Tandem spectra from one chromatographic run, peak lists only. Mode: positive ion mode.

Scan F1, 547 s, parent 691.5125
mass = 691.512, intensity = 100
mass = 689.495, intensity = 38
mass = 227.128, intensity = 7
mass = 353.232, intensity = 6
mass = 505.350, intensity = 6
mass = 688.484, intensity = 4
mass = 409.253, intensity = 3
mass = 483.369, intensity = 3
mass = 397.222, intensity = 3
mass = 184.074, intensity = 3
mass = 415.231, intensity = 2
mass = 389.249, intensity = 2
mass = 189.111, intensity = 2
mass = 437.215, intensity = 2

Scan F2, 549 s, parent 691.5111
mass = 691.512, intensity = 100
mass = 689.497, intensity = 46
mass = 353.230, intensity = 9
mass = 184.074, intensity = 4
mass = 508.471, intensity = 4
mass = 688.487, intensity = 4
mass = 409.254, intensity = 3
mass = 354.233, intensity = 3
mass = 509.473, intensity = 2
mass = 337.235, intensity = 2
mass = 282.277, intensity = 1
mass = 526.485, intensity = 1
mass = 337.270, intensity = 1
mass = 339.248, intensity = 1

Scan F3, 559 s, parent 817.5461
mass = 184.074, intensity = 100
mass = 817.547, intensity = 29
mass = 637.481, intensity = 17
mass = 761.473, intensity = 7
mass = 638.483, intensity = 5
mass = 185.077, intensity = 5
mass = 639.496, intensity = 4
mass = 814.629, intensity = 4
mass = 146.982, intensity = 4
mass = 763.487, intensity = 3
mass = 537.302, intensity = 3
mass = 762.484, intensity = 3
mass = 782.572, intensity = 3
mass = 815.531, intensity = 3

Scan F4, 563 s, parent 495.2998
mass = 495.300, intensity = 100
mass = 184.074, intensity = 12
mass = 104.108, intensity = 4
mass = 478.328, intensity = 1
mass = 258.110, intensity = 1
mass = 270.313, intensity = 1

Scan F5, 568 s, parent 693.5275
mass = 693.528, intensity = 100
mass = 691.511, intensity = 21
mass = 184.073, intensity = 6
mass = 690.480, intensity = 4
mass = 395.280, intensity = 2
mass = 339.254, intensity = 2
mass = 599.509, intensity = 1
mass = 690.422, intensity = 1
mass = 353.226, intensity = 1
mass = 117.091, intensity = 1
mass = 321.242, intensity = 1
mass = 99.081, intensity = 1
mass = 397.325, intensity = 1

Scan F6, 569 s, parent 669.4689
mass = 669.469, intensity = 100
mass = 666.501, intensity = 62
mass = 667.501, intensity = 19
mass = 667.449, intensity = 18
mass = 355.283, intensity = 8
mass = 665.490, intensity = 6
mass = 337.275, intensity = 6
mass = 317.206, intensity = 4
mass = 335.219, intensity = 4
mass = 389.227, intensity = 4
mass = 117.090, intensity = 3
mass = 155.146, intensity = 3
mass = 353.228, intensity = 3
mass = 354.232, intensity = 3

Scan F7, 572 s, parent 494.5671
mass = 494.567, intensity = 100
mass = 184.074, intensity = 29
mass = 492.440, intensity = 10
mass = 104.106, intensity = 4
mass = 185.077, intensity = 4
mass = 270.314, intensity = 4
mass = 109.103, intensity = 3
mass = 475.433, intensity = 3
mass = 474.433, intensity = 3
mass = 125.001, intensity = 3

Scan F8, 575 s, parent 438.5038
mass = 438.505, intensity = 100
mass = 324.325, intensity = 16
mass = 406.406, intensity = 8
mass = 352.323, intensity = 5
mass = 325.325, intensity = 3
mass = 268.299, intensity = 2
mass = 390.410, intensity = 2
mass = 407.415, intensity = 2

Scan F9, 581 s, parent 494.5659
mass = 494.566, intensity = 100
mass = 184.072, intensity = 10
mass = 104.106, intensity = 4
mass = 270.318, intensity = 3
mass = 492.557, intensity = 1

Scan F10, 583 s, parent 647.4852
mass = 647.486, intensity = 100
mass = 264.269, intensity = 21
mass = 645.471, intensity = 19
mass = 644.522, intensity = 10
mass = 335.220, intensity = 7
mass = 335.258, intensity = 4
mass = 282.280, intensity = 4
mass = 337.233, intensity = 3
mass = 265.272, intensity = 3
mass = 177.055, intensity = 3
mass = 252.268, intensity = 2
mass = 313.276, intensity = 2
mass = 391.246, intensity = 2
mass = 333.202, intensity = 2

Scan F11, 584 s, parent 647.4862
mass = 647.485, intensity = 100
mass = 264.269, intensity = 34
mass = 645.471, intensity = 28
mass = 335.218, intensity = 12
mass = 282.281, intensity = 6
mass = 177.056, intensity = 4
mass = 391.246, intensity = 4
mass = 252.271, intensity = 4
mass = 644.520, intensity = 4
mass = 333.203, intensity = 3
mass = 265.272, intensity = 3
mass = 632.638, intensity = 3
mass = 313.276, intensity = 3
mass = 335.258, intensity = 2

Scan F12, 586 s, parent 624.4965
mass = 622.029, intensity = 100
mass = 624.496, intensity = 45
mass = 540.007, intensity = 10
mass = 319.224, intensity = 7
mass = 477.990, intensity = 4
mass = 558.020, intensity = 4
mass = 322.274, intensity = 2
mass = 393.974, intensity = 2

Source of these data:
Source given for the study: food metagenome
Acquired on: maXis
Preparation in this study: Foods extracted in ethanol; C18 reversed-phase UHPLC on a Bruker maXis Impact, positive polarity LC-MS/MS.
Sample: extract: ethanol; material: food; dose: 1x dilution; method: C18 RP-UHPLC, positive mode, maXis Impact
Project: FOOD Project - Plate 1
